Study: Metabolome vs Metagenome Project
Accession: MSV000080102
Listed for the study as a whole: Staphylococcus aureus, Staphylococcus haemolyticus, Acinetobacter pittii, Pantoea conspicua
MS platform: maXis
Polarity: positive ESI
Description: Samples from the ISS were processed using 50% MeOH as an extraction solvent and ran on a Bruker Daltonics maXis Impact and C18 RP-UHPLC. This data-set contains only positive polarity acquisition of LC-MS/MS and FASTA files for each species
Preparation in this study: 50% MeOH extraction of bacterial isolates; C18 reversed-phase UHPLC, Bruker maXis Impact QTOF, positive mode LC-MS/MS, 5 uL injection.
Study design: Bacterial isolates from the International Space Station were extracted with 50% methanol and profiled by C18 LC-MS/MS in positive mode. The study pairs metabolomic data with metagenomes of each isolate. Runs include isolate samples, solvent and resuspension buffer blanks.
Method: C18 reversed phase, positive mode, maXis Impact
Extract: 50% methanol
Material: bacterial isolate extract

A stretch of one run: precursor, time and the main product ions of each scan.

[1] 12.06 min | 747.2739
peakList = {101.1008: 159, 124.0829: 202, 157.1092: 184, 194.7736: 159, 232.1808: 200, 273.1947: 189, 314.2153: 168, 336.2974: 155, 376.9305: 155, 386.2386: 171, 397.1446: 180, 438.2975: 254, 447.3012: 166, 466.3039: 236, 467.3287: 209, 470.6512: 155, 473.9909: 159, 496.3279: 182, 527.3367: 162, 537.0407: 168, 554.3931: 263, 615.0892: 173, 622.4425: 193, 625.0938: 164, 670.9872: 184, 711.2545: 305, 730.6264: 155, 743.9105: 191, 744.4419: 222, 744.5139: 171, 744.8679: 561, 745.1981: 999, 745.3914: 177, 745.5261: 559, 747.2666: 781}

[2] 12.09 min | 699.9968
peakList = {109.0770: 106, 117.1012: 105, 172.1253: 115, 175.0441: 130, 186.1289: 132, 228.8268: 108, 305.8839: 105, 351.2537: 108, 377.2608: 111, 380.2667: 199, 380.7630: 105, 395.9450: 105, 438.3094: 126, 473.3205: 126, 496.3490: 167, 496.3810: 116, 496.8542: 115, 508.6920: 106, 518.0507: 128, 518.3505: 102, 524.3786: 155, 525.3723: 170, 670.5143: 149, 671.0122: 136, 678.4554: 115, 685.8542: 109, 696.2557: 129, 696.3536: 102, 696.5146: 112, 697.9031: 111, 700.0019: 999}

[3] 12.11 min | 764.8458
peakList = {178.8933: 120, 245.1180: 134, 267.1707: 129, 272.1587: 129, 282.1897: 125, 333.7006: 129, 350.2048: 116, 351.2167: 217, 377.2471: 139, 380.7495: 141, 389.2397: 178, 390.2475: 116, 409.2560: 247, 438.2654: 305, 467.3015: 181, 497.8158: 118, 507.3519: 120, 507.8096: 145, 516.3431: 125, 525.8385: 115, 554.3640: 136, 609.7153: 129, 632.4229: 183, 670.4380: 136, 697.6234: 116, 699.6859: 129, 718.9757: 122, 725.2150: 122, 725.4720: 136, 728.7424: 132, 735.2335: 129, 744.8301: 120, 745.1588: 122, 746.9712: 129, 762.2618: 127, 764.8503: 999}

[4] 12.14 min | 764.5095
peakList = {115.0709: 73, 117.0863: 101, 186.1249: 60, 193.1574: 61, 230.1264: 71, 322.1980: 135, 331.2050: 74, 373.2299: 60, 377.2462: 59, 390.9046: 73, 438.2762: 130, 439.2837: 59, 467.8016: 68, 480.0657: 64, 505.3198: 80, 525.3373: 80, 526.6697: 59, 556.6611: 66, 571.0486: 58, 584.3903: 70, 603.8964: 60, 671.4637: 68, 686.7797: 59, 732.4692: 60, 734.6552: 70, 736.3858: 68, 737.4794: 72, 743.7244: 70, 745.1508: 121, 747.7202: 60, 748.0297: 63, 748.2308: 60, 758.5817: 69, 761.9860: 66, 764.5063: 999}

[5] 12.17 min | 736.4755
peakList = {128.0804: 148, 131.0856: 141, 158.9618: 144, 175.1282: 176, 230.1310: 139, 301.1576: 134, 351.2198: 136, 380.2377: 171, 389.2460: 130, 409.2512: 289, 438.2332: 169, 438.2756: 284, 438.7994: 146, 439.2284: 164, 464.2858: 129, 511.8383: 146, 540.0790: 139, 554.3572: 160, 563.3671: 144, 579.8651: 178, 600.0472: 136, 603.3961: 196, 642.4465: 162, 664.4575: 143, 664.7393: 139, 696.1932: 137, 699.4606: 189, 699.5604: 134, 699.6867: 250, 700.4601: 136, 733.2322: 227, 736.4753: 999}

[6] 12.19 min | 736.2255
peakList = {106.9461: 197, 146.0881: 226, 186.1160: 307, 276.1435: 194, 313.2001: 210, 322.1941: 207, 371.2284: 269, 377.2300: 224, 380.2404: 565, 409.9247: 191, 437.1808: 218, 438.7757: 261, 451.2540: 299, 496.3115: 301, 506.9880: 197, 507.9821: 237, 524.1897: 207, 525.8506: 377, 553.8541: 207, 554.3462: 207, 557.6829: 197, 621.7288: 191, 670.4546: 447, 679.4503: 369, 699.4590: 264, 732.7059: 194, 732.7470: 293, 733.2125: 331, 733.7434: 197, 734.1473: 215, 736.2261: 999}

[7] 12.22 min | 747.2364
peakList = {78.9482: 252, 101.0492: 252, 237.1528: 276, 239.8022: 336, 271.9214: 364, 295.2223: 272, 305.8668: 304, 326.2029: 296, 332.8753: 380, 342.9608: 252, 377.2299: 292, 380.2398: 484, 405.9858: 256, 409.2468: 276, 429.7640: 352, 432.2857: 252, 437.2681: 272, 438.2708: 252, 455.3594: 256, 467.8126: 264, 496.3421: 256, 498.9808: 252, 547.0074: 296, 551.7180: 296, 553.3655: 260, 583.3860: 304, 615.3706: 324, 628.5978: 292, 654.0803: 288, 723.6815: 336, 734.7883: 348, 742.5034: 260, 743.7119: 320, 744.8058: 336, 747.2328: 999}

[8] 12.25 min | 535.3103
peakList = {74.0233: 109, 90.9816: 126, 107.9598: 146, 123.0417: 122, 146.9109: 150, 158.9612: 155, 172.1060: 105, 198.9939: 150, 205.0659: 120, 219.1638: 126, 235.0084: 105, 239.0546: 120, 262.1050: 122, 283.0738: 102, 293.1557: 105, 301.1985: 144, 315.1838: 148, 331.1113: 129, 349.1138: 137, 351.2230: 144, 353.2376: 120, 354.9771: 111, 367.1511: 124, 369.1727: 111, 399.1173: 124, 400.1267: 131, 409.2122: 148, 415.0639: 105, 450.3924: 137, 470.3270: 111, 486.2339: 109, 491.2439: 109, 532.2943: 118, 532.3818: 107, 533.3384: 190, 535.3149: 999}

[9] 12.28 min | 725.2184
peakList = {102.0666: 213, 311.8719: 169, 340.9451: 169, 377.9046: 171, 380.7399: 178, 389.2323: 197, 396.9231: 197, 408.3092: 204, 409.7578: 169, 429.2711: 227, 437.7736: 171, 438.2776: 236, 438.7782: 190, 467.2993: 192, 467.7975: 166, 487.8076: 298, 496.1278: 215, 499.2987: 183, 554.8564: 180, 556.6813: 259, 562.6964: 183, 563.3483: 187, 574.3738: 238, 612.9200: 310, 653.7576: 183, 679.4475: 227, 688.9342: 268, 697.1085: 169, 702.9836: 183, 721.4564: 409, 725.2160: 999}

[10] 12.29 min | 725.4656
peakList = {124.0819: 257, 144.0807: 164, 160.1089: 148, 175.1258: 134, 185.1231: 150, 192.7775: 137, 211.8815: 144, 215.1381: 159, 228.8107: 137, 267.1646: 139, 380.2362: 180, 415.9301: 139, 429.7943: 143, 435.2669: 255, 435.9486: 197, 438.2669: 218, 447.2845: 203, 448.9694: 148, 464.9725: 129, 481.5524: 137, 496.3176: 264, 525.3261: 176, 554.8428: 136, 583.3677: 171, 612.4022: 171, 641.4162: 160, 641.9213: 148, 712.8513: 136, 721.4778: 144, 721.6819: 139, 721.7233: 218, 721.8790: 141, 725.4667: 999}

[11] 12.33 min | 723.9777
peakList = {158.9633: 480, 164.0900: 540, 273.1734: 394, 317.1344: 364, 380.2464: 394, 429.2711: 484, 438.2757: 707, 440.2675: 356, 455.2799: 369, 467.2931: 515, 496.3245: 416, 513.7300: 360, 525.3375: 433, 525.8451: 352, 532.0026: 360, 545.8516: 386, 554.3556: 544, 554.8550: 403, 583.4071: 450, 583.8792: 442, 612.3997: 579, 612.9183: 412, 641.4258: 382, 641.9382: 446, 662.4354: 373, 670.4200: 459, 670.9302: 519, 699.4515: 416, 699.9595: 682, 712.8704: 352, 721.0566: 352, 721.2701: 480, 721.4641: 999, 721.6974: 407, 721.8670: 493, 722.4724: 454}

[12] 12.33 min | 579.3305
peakList = {139.0429: 72, 140.0621: 99, 153.0423: 99, 169.0467: 83, 174.0719: 70, 198.0853: 78, 206.9994: 68, 208.8311: 80, 220.9910: 80, 246.0970: 78, 248.0215: 102, 253.1444: 92, 255.0518: 73, 269.2224: 70, 273.1734: 78, 316.1864: 68, 327.2178: 73, 328.2175: 97, 343.0396: 76, 343.2127: 95, 373.2242: 336, 374.2259: 87, 378.2244: 76, 389.1739: 70, 391.1411: 76, 432.7791: 94, 439.9631: 95, 445.1589: 70, 478.2688: 75, 495.2324: 75, 515.0465: 91, 531.2188: 95, 531.5762: 80, 575.8757: 91, 577.3508: 72, 579.3323: 999}

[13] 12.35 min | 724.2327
peakList = {319.1945: 455, 322.2027: 439, 351.2169: 761, 371.2281: 513, 389.2385: 714, 400.2438: 666, 409.2473: 587, 425.9373: 444, 438.2747: 883, 447.2761: 497, 467.2906: 550, 496.3193: 571, 503.2898: 439, 525.3305: 587, 554.3546: 777, 554.8649: 513, 563.3599: 444, 612.9048: 915, 641.9206: 507, 642.4276: 497, 679.4388: 698, 684.4211: 402, 701.6804: 407, 721.4634: 999, 721.6776: 745, 721.7173: 693, 722.0068: 418, 722.2242: 412, 722.2415: 957, 724.2219: 973}

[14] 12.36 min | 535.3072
peakList = {134.9987: 119, 140.9831: 122, 148.9799: 109, 162.9563: 101, 162.9956: 111, 175.0384: 117, 183.0820: 122, 191.0590: 115, 204.0555: 93, 239.0440: 155, 243.0779: 128, 245.0593: 109, 289.1347: 103, 296.2805: 119, 301.1982: 187, 309.0130: 99, 327.2206: 132, 329.1407: 132, 330.1983: 115, 340.3462: 105, 353.1648: 159, 353.2769: 113, 365.1559: 101, 366.9511: 144, 370.1530: 93, 379.1296: 117, 399.1072: 115, 399.1827: 120, 400.9123: 119, 401.2148: 93, 409.1617: 150, 449.2119: 111, 454.2331: 107, 486.2445: 95, 532.3813: 97, 535.3085: 999}

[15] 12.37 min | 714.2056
peakList = {87.0408: 438, 102.0823: 257, 117.0884: 457, 146.0871: 417, 149.0332: 244, 197.1295: 222, 228.8134: 229, 371.2360: 307, 373.2215: 276, 387.2215: 247, 396.9139: 238, 413.1723: 229, 437.7599: 251, 438.2802: 257, 447.2791: 348, 451.9395: 229, 462.7973: 235, 487.3057: 235, 496.8106: 260, 525.3337: 295, 540.3479: 360, 545.3917: 276, 550.6876: 225, 583.3640: 257, 610.0522: 229, 661.5248: 241, 699.9645: 238, 710.7111: 391, 711.4017: 241, 712.4214: 316, 714.2105: 999}

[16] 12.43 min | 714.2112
peakList = {146.0877: 111, 157.1001: 99, 326.9527: 111, 351.8859: 107, 358.2192: 101, 380.2299: 96, 400.2544: 97, 409.2755: 131, 409.7462: 138, 429.2953: 101, 435.2758: 96, 438.2718: 97, 467.2912: 97, 467.7849: 155, 489.1919: 112, 550.9135: 103, 554.3577: 138, 612.3889: 180, 621.4148: 96, 641.4204: 130, 676.7687: 99, 677.7097: 98, 699.4744: 127, 710.4512: 164, 710.6987: 167, 710.9490: 96, 711.2081: 200, 712.3724: 152, 712.4181: 125, 714.2065: 999}

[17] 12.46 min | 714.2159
peakList = {116.0823: 149, 133.0830: 114, 186.1241: 127, 216.1372: 113, 222.1255: 129, 304.6862: 121, 342.2062: 143, 343.2220: 187, 351.2144: 240, 380.2394: 178, 380.7416: 167, 385.2447: 125, 389.2406: 141, 391.1629: 111, 425.9232: 113, 474.3234: 121, 487.3261: 121, 489.9451: 116, 496.3130: 146, 496.8236: 141, 499.3230: 132, 520.8447: 122, 554.3621: 146, 583.3722: 125, 586.3398: 122, 662.9229: 118, 670.4307: 114, 678.9285: 113, 699.7162: 111, 710.9462: 140, 711.4196: 143, 714.2104: 999}

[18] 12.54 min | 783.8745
peakList = {117.0904: 136, 157.1228: 85, 175.1368: 158, 187.1295: 89, 216.1468: 103, 248.1589: 88, 273.1636: 84, 313.2003: 149, 342.2187: 85, 388.2395: 127, 409.2633: 96, 429.3032: 109, 437.2839: 89, 438.2826: 81, 445.1355: 108, 447.2883: 154, 467.3089: 104, 467.8238: 88, 496.8280: 84, 512.6813: 111, 554.3826: 100, 582.8793: 90, 667.8223: 95, 670.9700: 84, 679.4692: 128, 687.7213: 89, 717.8272: 115, 737.5065: 92, 747.7787: 82, 750.5116: 104, 751.0167: 217, 751.2670: 111, 778.2092: 93, 778.8860: 86, 780.2903: 89, 783.8785: 999}

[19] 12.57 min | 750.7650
peakList = {117.0979: 250, 228.8239: 260, 233.1777: 324, 247.8387: 260, 380.2518: 324, 389.2622: 493, 438.3001: 415, 445.2931: 310, 459.2970: 257, 489.0147: 271, 497.3340: 236, 512.6725: 243, 519.0117: 274, 525.8729: 278, 526.3621: 250, 532.3843: 264, 574.4668: 264, 575.4106: 239, 583.4124: 405, 592.0574: 260, 600.0802: 264, 605.4293: 243, 612.9285: 236, 641.4485: 549, 658.0828: 243, 671.4398: 250, 691.6589: 253, 714.0146: 299, 714.4982: 267, 722.8224: 243, 728.5250: 292, 734.1060: 295, 747.2366: 246, 748.0324: 243, 750.7635: 999}

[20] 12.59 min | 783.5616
peakList = {102.0698: 103, 124.0797: 91, 140.0744: 87, 154.1643: 187, 185.1394: 99, 320.1929: 87, 331.0187: 106, 342.7270: 93, 350.2349: 100, 357.2266: 106, 373.2446: 119, 405.2805: 87, 409.3086: 89, 467.3191: 130, 468.3044: 91, 495.8523: 85, 496.3471: 218, 506.3463: 165, 583.9111: 116, 583.9736: 91, 620.0941: 91, 641.9353: 89, 700.5078: 85, 739.5248: 95, 740.2602: 113, 747.0203: 98, 750.5181: 84, 751.0138: 85, 752.7745: 106, 765.5236: 92, 768.3169: 87, 778.1456: 91, 783.5542: 999}

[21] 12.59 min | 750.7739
peakList = {100.0156: 303, 102.0738: 128, 145.0948: 147, 157.1133: 129, 173.1107: 213, 177.1187: 128, 193.7857: 140, 245.8669: 134, 313.2094: 111, 326.9766: 126, 350.2461: 113, 377.2492: 119, 380.2603: 232, 400.2775: 165, 409.8056: 132, 438.2993: 147, 445.2819: 137, 447.3398: 111, 468.3302: 123, 496.8230: 110, 522.6775: 116, 525.3751: 208, 525.8820: 129, 545.8858: 190, 583.4135: 194, 590.0520: 111, 604.4127: 123, 642.4710: 113, 688.3750: 115, 700.0869: 132, 714.0049: 203, 714.2918: 118, 714.7628: 129, 735.9880: 118, 736.2577: 118, 750.7712: 999}

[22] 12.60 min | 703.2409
peakList = {184.1318: 159, 273.1948: 226, 308.1951: 141, 331.2755: 159, 351.2364: 137, 357.9049: 172, 372.7440: 147, 410.2744: 139, 447.2972: 161, 449.3645: 141, 450.2879: 141, 454.9825: 137, 465.3150: 135, 467.3186: 230, 496.3418: 242, 505.3330: 161, 507.0925: 145, 525.3643: 222, 551.7072: 143, 576.3984: 164, 612.9366: 141, 641.9561: 226, 677.3464: 141, 679.4694: 157, 680.4647: 161, 683.9435: 147, 686.9570: 159, 688.4532: 137, 688.4897: 141, 699.5009: 262, 700.0103: 260, 700.2426: 204, 700.6761: 139, 703.2471: 999}

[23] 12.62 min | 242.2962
peakList = {45.9224: 93, 74.9429: 85, 99.9738: 151, 100.1169: 438, 111.8500: 117, 116.0602: 81, 122.0467: 153, 128.0666: 77, 130.1583: 135, 132.0842: 75, 142.1661: 999, 143.1693: 240, 171.1100: 119, 181.0864: 77, 184.2150: 99, 186.2297: 196, 187.2339: 59, 192.8859: 113, 193.0182: 119, 194.1107: 79, 199.1058: 61, 201.1307: 77, 229.9143: 141, 242.2953: 704}

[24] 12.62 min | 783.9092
peakList = {98.9606: 86, 173.1366: 80, 229.1704: 83, 233.1823: 106, 273.7262: 108, 319.2147: 105, 342.7559: 86, 371.7580: 80, 405.4768: 80, 429.8386: 82, 437.2936: 83, 438.8206: 83, 443.1748: 100, 453.9787: 86, 479.9970: 83, 496.8410: 78, 525.3703: 83, 582.9312: 87, 583.4680: 88, 615.7823: 83, 630.6957: 82, 671.0057: 91, 679.9597: 86, 739.2800: 80, 740.5325: 81, 740.9612: 103, 742.8410: 88, 747.7906: 80, 750.7756: 107, 751.0220: 140, 751.3044: 125, 758.4673: 83, 778.7823: 81, 781.9478: 107, 782.1146: 107, 783.9078: 999}

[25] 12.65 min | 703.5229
peakList = {153.1195: 173, 175.1248: 167, 175.1432: 165, 177.1273: 150, 351.7603: 152, 377.2856: 171, 380.2692: 160, 389.2672: 175, 409.3123: 192, 409.8193: 156, 410.7938: 163, 467.3440: 279, 474.3782: 190, 495.8675: 158, 496.8662: 253, 497.4004: 199, 533.7094: 148, 554.9279: 173, 555.4291: 160, 562.0596: 171, 612.9615: 169, 615.4546: 167, 621.1295: 148, 634.1733: 169, 653.2894: 146, 699.5266: 196, 699.7567: 146, 699.9210: 218, 700.0141: 253, 700.2612: 294, 700.5154: 156, 700.7101: 196, 701.0417: 218, 701.1943: 298, 703.5237: 999}

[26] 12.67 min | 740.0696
peakList = {117.9885: 190, 156.1037: 228, 186.1503: 185, 214.1503: 188, 237.1681: 178, 267.1953: 178, 293.2088: 185, 355.0935: 200, 377.9458: 183, 379.9582: 195, 380.2790: 210, 409.3061: 208, 416.3162: 178, 438.3298: 203, 473.6776: 178, 487.3786: 180, 494.0371: 228, 496.3638: 265, 512.7073: 193, 514.7124: 185, 516.4235: 175, 522.3857: 228, 604.7764: 188, 612.4747: 258, 636.9522: 223, 699.5395: 278, 700.3133: 213, 703.2810: 346, 722.7495: 175, 725.0572: 200, 736.0056: 190, 737.1008: 198, 737.5819: 223, 737.6843: 178, 738.5636: 218, 740.0629: 999}

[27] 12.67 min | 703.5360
peakList = {80.0600: 164, 108.0985: 146, 118.1008: 146, 157.1244: 160, 158.9769: 138, 199.1069: 144, 284.7047: 142, 343.2525: 142, 357.2717: 170, 371.7681: 144, 389.2998: 172, 392.2945: 180, 401.1324: 142, 410.3203: 136, 415.9721: 164, 440.6551: 160, 475.3578: 156, 496.3719: 294, 513.0573: 156, 524.5189: 144, 525.4031: 278, 545.3749: 184, 554.4207: 214, 566.1454: 138, 583.4477: 232, 604.4733: 148, 632.9597: 140, 670.5289: 136, 671.3984: 142, 679.5026: 140, 682.5972: 158, 688.7830: 158, 699.7662: 150, 700.0312: 312, 701.5238: 168, 703.5406: 999}

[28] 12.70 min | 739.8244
peakList = {267.2016: 71, 307.7292: 72, 331.2368: 107, 380.2824: 70, 380.7904: 111, 396.9652: 71, 401.9199: 75, 435.2663: 67, 441.3387: 85, 496.3791: 126, 505.3938: 101, 507.3801: 75, 554.9245: 91, 612.4831: 96, 612.9836: 95, 620.8051: 73, 642.0085: 110, 642.5040: 70, 671.0851: 69, 686.9421: 73, 699.5421: 69, 702.8736: 80, 703.3080: 68, 703.5431: 82, 703.8076: 76, 736.3133: 78, 736.5876: 70, 736.8286: 176, 739.8249: 999}

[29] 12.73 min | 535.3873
peakList = {80.9562: 101, 90.9855: 136, 112.0585: 113, 139.0875: 113, 155.0530: 172, 158.1319: 105, 163.0213: 146, 166.0435: 133, 170.1832: 107, 178.9053: 95, 178.9984: 129, 179.1050: 117, 185.0029: 105, 199.0876: 97, 199.1185: 121, 233.1076: 127, 245.0963: 101, 253.2145: 95, 253.8033: 113, 258.1450: 131, 265.2491: 103, 267.1987: 99, 279.0888: 101, 287.1807: 111, 301.1737: 109, 301.2477: 140, 325.2529: 202, 341.2494: 97, 365.2684: 95, 371.2313: 103, 387.1649: 107, 398.2707: 121, 400.2331: 105, 429.2622: 103, 433.1510: 97, 535.3888: 999}

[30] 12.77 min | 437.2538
peakList = {62.9052: 159, 135.0235: 96, 140.0878: 130, 175.0623: 145, 181.9844: 114, 184.9113: 114, 185.0330: 130, 193.1078: 112, 204.1207: 143, 213.1021: 110, 217.1025: 98, 221.0840: 103, 232.1385: 150, 233.0299: 121, 234.1207: 101, 239.1391: 107, 249.2101: 152, 255.1707: 110, 257.1754: 136, 266.2025: 112, 274.1233: 121, 277.2129: 101, 299.1938: 98, 312.0916: 132, 325.2592: 165, 327.2701: 165, 355.2329: 125, 373.2888: 188, 389.2151: 114, 392.3592: 116, 393.2655: 139, 395.3459: 121, 396.3031: 132, 402.3098: 127, 435.3909: 168, 437.2520: 999}

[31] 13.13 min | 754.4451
peakList = {189.1214: 347, 305.8491: 367, 332.8591: 408, 351.7242: 362, 380.2206: 617, 380.7228: 586, 409.2407: 546, 415.9031: 362, 434.9429: 372, 438.7511: 367, 447.2637: 515, 467.2721: 999, 468.2807: 357, 474.2878: 347, 493.2802: 362, 496.2960: 398, 508.2979: 367, 516.3383: 413, 519.0883: 367, 525.3176: 362, 554.3307: 775, 567.3489: 434, 590.0095: 479, 591.3526: 367, 612.8613: 347, 628.4326: 347, 637.2489: 357, 642.3978: 357, 670.4161: 510, 682.4019: 377, 717.4313: 540, 719.1827: 382, 721.4288: 382, 739.4425: 439}

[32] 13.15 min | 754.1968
peakList = {102.0614: 115, 117.0822: 163, 177.1033: 120, 186.1117: 136, 194.0981: 128, 247.8281: 118, 293.1708: 123, 306.1778: 115, 343.1991: 123, 357.8656: 126, 380.2198: 183, 415.9033: 128, 431.7130: 139, 438.7557: 226, 448.2660: 181, 496.2874: 196, 512.6203: 150, 551.6697: 115, 567.3412: 137, 570.6652: 118, 611.3498: 120, 699.4279: 162, 717.4284: 136, 717.6818: 215, 717.9266: 118, 718.1611: 207, 730.6539: 126, 730.9227: 126, 738.4272: 129, 739.4171: 121, 750.4407: 142, 750.9348: 115, 751.1771: 136, 751.2346: 115, 751.6457: 115, 754.1962: 999}

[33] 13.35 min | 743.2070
peakList = {87.0588: 132, 136.0779: 140, 153.0928: 153, 219.1181: 160, 228.8069: 130, 313.6938: 144, 338.8638: 132, 342.7097: 146, 371.2265: 174, 377.2323: 137, 380.2261: 169, 409.2407: 213, 439.2546: 135, 440.2801: 132, 447.2755: 124, 467.2886: 199, 467.7797: 133, 473.2732: 130, 487.3017: 133, 496.8077: 137, 502.5756: 133, 522.9933: 144, 523.3071: 124, 525.3209: 199, 583.8514: 201, 584.3714: 153, 662.4320: 130, 670.5765: 149, 670.9243: 228, 699.9344: 187, 713.0538: 178, 740.2116: 291, 740.4647: 224, 740.5243: 132, 741.0430: 128, 743.2126: 999}

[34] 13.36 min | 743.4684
peakList = {131.0866: 517, 157.1024: 599, 229.1219: 558, 273.1765: 524, 293.1826: 530, 351.2032: 496, 371.2214: 489, 379.0294: 496, 438.2720: 524, 438.7532: 730, 455.2884: 599, 460.9368: 530, 464.9593: 599, 468.9672: 558, 496.3118: 613, 521.9940: 475, 525.3226: 462, 525.3489: 730, 545.8318: 937, 554.3500: 475, 583.8606: 510, 586.3447: 469, 591.3615: 482, 603.3669: 454, 611.3622: 489, 612.3775: 668, 641.3876: 462, 679.4318: 537, 681.2031: 469, 707.4407: 496, 728.4840: 551, 728.9509: 579, 737.9307: 475, 739.7126: 999, 739.9463: 957, 741.8553: 524}

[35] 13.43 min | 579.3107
peakList = {119.0813: 136, 158.9513: 97, 170.0410: 78, 182.8831: 92, 184.8725: 106, 189.0009: 83, 211.9850: 83, 213.0051: 108, 217.0539: 92, 219.0412: 72, 220.9931: 115, 227.0801: 99, 244.9867: 90, 245.0175: 94, 276.9825: 104, 288.1292: 97, 296.1509: 83, 327.2089: 148, 327.2465: 118, 344.2022: 79, 368.0897: 86, 405.1488: 94, 415.2662: 95, 421.1771: 108, 443.1308: 85, 445.1502: 81, 453.1716: 74, 491.2066: 76, 493.2044: 106, 496.0427: 101, 515.2405: 86, 519.2796: 136, 533.2684: 94, 577.3140: 90, 577.5929: 78, 579.3081: 999}

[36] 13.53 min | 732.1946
peakList = {142.0746: 158, 166.2056: 180, 215.1340: 152, 244.1500: 152, 247.8008: 152, 267.1495: 156, 271.9110: 180, 390.8841: 186, 415.9091: 314, 416.2470: 141, 455.3704: 145, 496.2834: 321, 505.3032: 169, 525.8135: 215, 554.3296: 254, 554.8366: 167, 583.8297: 247, 612.8519: 141, 626.3502: 141, 641.8915: 175, 679.4232: 206, 695.6805: 180, 699.4081: 206, 728.3531: 141, 728.4650: 195, 728.6879: 178, 728.9431: 223, 729.1763: 310, 729.2171: 141, 729.6788: 150, 729.9458: 191, 732.1923: 999}

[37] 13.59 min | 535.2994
peakList = {90.9718: 123, 131.9667: 92, 164.9230: 97, 165.0533: 118, 169.0382: 140, 175.0533: 107, 182.0714: 104, 216.9566: 81, 227.0173: 95, 233.0684: 83, 252.9718: 97, 266.0070: 93, 273.1318: 83, 287.1853: 88, 287.9910: 81, 289.8750: 124, 299.1005: 99, 299.1864: 90, 301.1984: 95, 305.2201: 109, 327.2112: 76, 338.9948: 111, 341.1908: 88, 377.2973: 104, 395.9128: 81, 397.1518: 81, 399.1549: 80, 402.9927: 95, 448.2237: 99, 449.1868: 90, 453.1655: 105, 486.7961: 95, 523.2661: 95, 532.3222: 80, 533.2471: 99, 535.2996: 999}

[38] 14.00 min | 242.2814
peakList = {51.9225: 31, 52.0716: 35, 95.0815: 44, 97.0730: 32, 100.1096: 340, 101.1118: 40, 101.1338: 53, 108.0845: 34, 128.1418: 63, 130.1594: 130, 135.0835: 35, 142.1574: 999, 143.0842: 34, 143.1605: 156, 153.1327: 39, 158.9633: 35, 162.0991: 38, 167.0618: 35, 180.1507: 31, 182.2004: 33, 184.0997: 33, 184.2038: 319, 185.0801: 34, 185.2085: 53, 185.9222: 36, 186.2195: 374, 187.2197: 60, 196.1062: 57, 198.0932: 36, 198.2217: 46, 199.1289: 34, 220.1227: 39, 242.2807: 899}
